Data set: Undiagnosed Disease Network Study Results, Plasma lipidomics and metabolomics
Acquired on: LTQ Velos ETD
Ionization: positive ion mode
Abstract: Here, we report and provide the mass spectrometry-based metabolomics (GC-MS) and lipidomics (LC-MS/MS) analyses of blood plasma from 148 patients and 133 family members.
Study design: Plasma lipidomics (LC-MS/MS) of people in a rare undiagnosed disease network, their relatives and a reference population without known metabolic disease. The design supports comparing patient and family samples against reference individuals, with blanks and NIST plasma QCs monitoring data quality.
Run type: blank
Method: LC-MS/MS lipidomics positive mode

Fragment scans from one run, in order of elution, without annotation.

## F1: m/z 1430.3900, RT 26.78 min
# high (>30%)
149.0452,1206.0753,524.6788,343.0099,552.2751,95.0605,1216.3751,982.3546,1252.6039,509.9305,96.1045,404.9018,266.8508,223.0675

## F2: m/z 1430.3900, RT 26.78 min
# high (>30%)
431.0713,355.0915,429.1141,432.1335,430.1019,356.0945,357.1451,505.1368,433.1782,506.2405,504.1018,341.0167
# mid (10-30%)
358.1403,342.0387

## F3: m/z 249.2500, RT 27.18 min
# high (>30%)
132.1177
# mid (10-30%)
118.1247
# low (<10%)
231.1561

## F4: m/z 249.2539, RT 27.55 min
# high (>30%)
132.1676
# mid (10-30%)
118.1483
# low (<10%)
231.1651,203.2452

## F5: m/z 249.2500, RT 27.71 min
# high (>30%)
132.1240
# mid (10-30%)
118.1150
# low (<10%)
231.1595

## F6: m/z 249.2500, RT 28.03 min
# high (>30%)
132.1177
# mid (10-30%)
118.1330
# low (<10%)
231.1372

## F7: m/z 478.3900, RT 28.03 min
# high (>30%)
419.8534,360.8400
# mid (10-30%)
322.9153,304.9046
# low (<10%)
263.9014

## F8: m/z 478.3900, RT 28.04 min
# high (>30%)
461.3060,460.4073,419.1982,443.2319,360.9987
# mid (10-30%)
418.3626,420.0950,421.2452,434.5055,442.2147
# low (<10%)
433.4167,391.3579,401.4047,389.2570

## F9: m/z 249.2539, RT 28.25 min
# high (>30%)
132.1308,118.1096
# low (<10%)
231.1377

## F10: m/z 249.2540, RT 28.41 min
# high (>30%)
132.1693
# mid (10-30%)
118.1314
# low (<10%)
231.1833

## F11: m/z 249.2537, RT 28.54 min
# high (>30%)
132.1454
# mid (10-30%)
118.1119
# low (<10%)
231.2521

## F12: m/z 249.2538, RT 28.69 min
# high (>30%)
132.1313
# mid (10-30%)
118.1087
# low (<10%)
231.1523

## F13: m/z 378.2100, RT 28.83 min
# high (>30%)
335.8318,99.0440,97.0642
# mid (10-30%)
360.2489,123.0805,141.0925,113.0600,199.1351,338.2880,121.1022,316.1558,117.1436,115.0657,360.1768

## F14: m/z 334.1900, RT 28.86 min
# high (>30%)
316.2462,317.1872,215.2184
# mid (10-30%)
274.1916,97.0896,298.2163,101.0453,99.1377
# low (<10%)
115.1467,167.1353,288.1508,157.1110,306.2842,257.1708

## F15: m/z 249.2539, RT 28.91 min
# high (>30%)
132.0932
# mid (10-30%)
118.1195
# low (<10%)
231.1554

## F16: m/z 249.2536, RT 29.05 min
# high (>30%)
132.1315
# mid (10-30%)
118.1474
# low (<10%)
231.1446

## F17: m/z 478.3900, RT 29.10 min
# high (>30%)
419.8534,360.8398
# mid (10-30%)
304.9046,322.9152
# low (<10%)
99.0440,418.8614,97.0648

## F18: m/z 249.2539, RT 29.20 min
# high (>30%)
132.1010
# mid (10-30%)
118.0930
# low (<10%)
231.1174

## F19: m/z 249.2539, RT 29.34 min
# high (>30%)
132.1638,118.1153
# low (<10%)
231.1311,189.2001

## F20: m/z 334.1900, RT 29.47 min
# high (>30%)
215.1282,334.1943
# mid (10-30%)
104.9923,97.0648,316.1880
# low (<10%)
241.2746,188.1640,175.1020,123.0803,304.0385,321.7826,294.7790

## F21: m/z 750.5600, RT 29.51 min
# high (>30%)
732.5310,690.5428
# mid (10-30%)
665.3157,733.5103,692.4016,689.6706,620.5535,714.3889,706.4361,715.6272
# low (<10%)
548.3329,649.3317,662.4241,562.3565

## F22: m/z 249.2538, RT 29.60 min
# high (>30%)
132.0898,118.1208
# mid (10-30%)
231.2221
# low (<10%)
203.1863,189.1854

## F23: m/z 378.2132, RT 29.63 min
# high (>30%)
335.8329,123.0803,99.0441,360.2061,97.0644,138.0930,360.2819,112.8558
# mid (10-30%)
141.1361

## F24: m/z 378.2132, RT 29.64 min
# high (>30%)
360.2508,361.1743,318.1450,319.1527
# mid (10-30%)
320.1592,343.2246,113.1544,115.0597,97.1101,342.1910,123.1215
# low (<10%)
157.1091,248.2586,101.0579

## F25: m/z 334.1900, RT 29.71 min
# high (>30%)
334.1950,215.1283
# mid (10-30%)
104.9926,99.0439,97.0646,316.1914
# low (<10%)
241.2715,152.1472,113.0604,123.0803,98.0882,243.9350,177.1313,115.0749

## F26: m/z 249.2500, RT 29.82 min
# high (>30%)
132.1187
# mid (10-30%)
118.1123
# low (<10%)
231.1693

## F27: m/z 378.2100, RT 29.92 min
# high (>30%)
360.2812,361.2583,318.2787
# mid (10-30%)
319.2418,115.0791,99.1033,343.3238,123.0977,248.0011,334.0900,101.1223,113.0706,111.1053,320.1619

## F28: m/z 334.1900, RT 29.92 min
# high (>30%)
215.1283
# mid (10-30%)
104.9923,97.0645,316.1889,99.0440,317.2167
# low (<10%)
136.8623,283.7256

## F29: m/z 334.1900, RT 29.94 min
# high (>30%)
316.1830,317.2754,215.1752
# mid (10-30%)
274.1571,276.0991,275.0727,113.1399,299.2471,171.1742
# low (<10%)
249.2260,257.2591,264.0579,201.2274,246.0847

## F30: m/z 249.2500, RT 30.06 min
# high (>30%)
132.0788,118.1015
# mid (10-30%)
231.1235
# low (<10%)
189.1472

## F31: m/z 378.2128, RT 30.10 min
# high (>30%)
99.0444,335.8326,97.0647,141.0908,360.2335,276.9052,111.0799,234.2484,129.0015,219.7861,132.8373,360.1739,134.9976,112.0795

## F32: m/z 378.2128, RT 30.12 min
# high (>30%)
360.2376,361.2886,319.1795,318.0722
# mid (10-30%)
113.1525,343.1836,99.0491,248.1778
# low (<10%)
342.2300,292.9696,115.1233,334.1231,123.0954,157.1520

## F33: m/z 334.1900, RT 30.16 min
# high (>30%)
215.1284
# mid (10-30%)
104.9925,316.1878,274.1788,99.0444,276.1552,123.0813
# low (<10%)
175.1316,101.0599,103.8961

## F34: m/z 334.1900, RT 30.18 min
# high (>30%)
316.2127,317.1772,215.1133,274.1519
# mid (10-30%)
101.0899,115.0895,276.0867,109.1130,167.1599,299.2163,99.0949,169.0850
# low (<10%)
305.9196,271.1476

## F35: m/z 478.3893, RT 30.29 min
# high (>30%)
478.3947,461.2644,460.3387
# mid (10-30%)
419.1461,418.2365,421.0954
# low (<10%)
443.2679,420.1485,417.3926,459.3000,391.2868,433.2916,360.9217,393.1989

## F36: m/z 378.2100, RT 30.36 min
# high (>30%)
360.3015,361.2411,318.1102
# mid (10-30%)
319.2929,99.1249,115.0878,320.2753,123.0980,343.2310,334.2544,248.1508,332.4055
# low (<10%)
111.1184,155.1853

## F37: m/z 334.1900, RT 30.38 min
# high (>30%)
316.1926,317.1180,215.2044
# mid (10-30%)
97.1209,276.1450,274.2910,115.0938,275.1656,298.2387,149.0607,101.0767,299.1586,113.0622
# low (<10%)
171.0492

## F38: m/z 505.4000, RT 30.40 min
# high (>30%)
487.2878,445.1941,488.2724,447.2602
# mid (10-30%)
496.9555,417.3171,375.2910,469.1338,446.1158,443.3939
# low (<10%)
431.3160,461.2233,470.1428,419.8032

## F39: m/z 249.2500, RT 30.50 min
# high (>30%)
132.1518
# mid (10-30%)
118.1218,231.1470

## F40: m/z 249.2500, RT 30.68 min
# high (>30%)
132.1594
# mid (10-30%)
118.1409
# low (<10%)
231.2266

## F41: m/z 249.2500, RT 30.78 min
# high (>30%)
132.1135,118.1473
# mid (10-30%)
231.1495
# low (<10%)
189.1868

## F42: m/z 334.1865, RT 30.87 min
# high (>30%)
215.1282
# mid (10-30%)
316.1917,104.9925,97.0647,169.0874,115.0751
# low (<10%)
113.0601,123.0816,99.0439,274.8319,316.2559,112.9418,128.8586,190.0863

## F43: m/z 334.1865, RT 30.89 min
# high (>30%)
316.2201,317.1266,215.1774,274.1800,97.1285
# mid (10-30%)
298.1947,171.1807,290.1768,113.1257,299.3247,276.1154,111.1240,292.2436,115.0935

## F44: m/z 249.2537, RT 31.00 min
# high (>30%)
132.0966,118.1039
# low (<10%)
231.1530,189.0833

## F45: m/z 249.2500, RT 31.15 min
# high (>30%)
132.1376
# mid (10-30%)
118.1301
# low (<10%)
231.1648,189.0866

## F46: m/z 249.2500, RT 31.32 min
# high (>30%)
132.1694
# mid (10-30%)
118.1498
# low (<10%)
231.1338,189.1728,207.1688,203.2514

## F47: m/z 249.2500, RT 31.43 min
# high (>30%)
132.1303
# mid (10-30%)
118.1153,231.2066
# low (<10%)
189.1469

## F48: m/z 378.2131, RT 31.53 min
# high (>30%)
99.0440,97.0647,101.0591,109.1002,254.9320,125.1446,353.8849,112.9861,148.9120

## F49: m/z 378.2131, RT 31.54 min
# high (>30%)
360.1875,361.1674
# mid (10-30%)
319.1981,318.2253,115.0451,97.0962,320.1859,99.1355,113.0995,293.1326,343.1071,123.0584,334.2838,342.1792

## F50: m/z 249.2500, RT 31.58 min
# high (>30%)
132.1229
# mid (10-30%)
118.0911,231.1926
# low (<10%)
189.0983,203.1801

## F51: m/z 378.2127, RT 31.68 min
# high (>30%)
360.1415,361.2288,318.2572
# mid (10-30%)
319.0884,99.1062,343.2163,101.1221,113.1019,157.0513,115.0501,97.0825,334.1171,248.1953,317.3268

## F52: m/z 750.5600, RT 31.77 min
# high (>30%)
732.7930,690.3167,665.2611
# mid (10-30%)
692.4897,731.8012,733.6204,713.9083,691.4023,620.5063,479.4414,651.6097
# low (<10%)
715.5618,675.9482,666.0197

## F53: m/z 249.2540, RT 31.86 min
# high (>30%)
132.0902
# mid (10-30%)
118.1001
# low (<10%)
231.1196

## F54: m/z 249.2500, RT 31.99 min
# high (>30%)
132.0974,118.1181
# low (<10%)
231.1567,189.0823,221.2189

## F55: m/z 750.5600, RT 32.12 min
# high (>30%)
732.6542,733.5948,665.2324,690.5164,692.4607
# mid (10-30%)
689.8211,731.7499,693.3268,620.4191,619.5710,715.5123,578.4803,706.0140,493.4169

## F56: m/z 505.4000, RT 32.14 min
# high (>30%)
487.3970,445.2953,488.3128
# mid (10-30%)
447.1587,469.3354,446.2188,417.4321,470.2571,443.5103,461.3551
# low (<10%)
496.7206,463.2496,431.3334,459.4112

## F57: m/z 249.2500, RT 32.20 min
# high (>30%)
132.1500
# mid (10-30%)
118.1464
# low (<10%)
231.1466,189.2257

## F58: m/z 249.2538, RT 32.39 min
# high (>30%)
132.1479,118.1365
# mid (10-30%)
231.1394

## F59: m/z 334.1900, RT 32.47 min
# high (>30%)
215.1284
# mid (10-30%)
101.0596,169.0863,104.9922,115.0748,97.0646,316.1860,316.2299,113.0599,123.0810
# low (<10%)
189.9967,105.8604,157.0852,217.9413

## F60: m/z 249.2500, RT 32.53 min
# high (>30%)
132.1147
# mid (10-30%)
118.1509,231.2164
# low (<10%)
207.2077
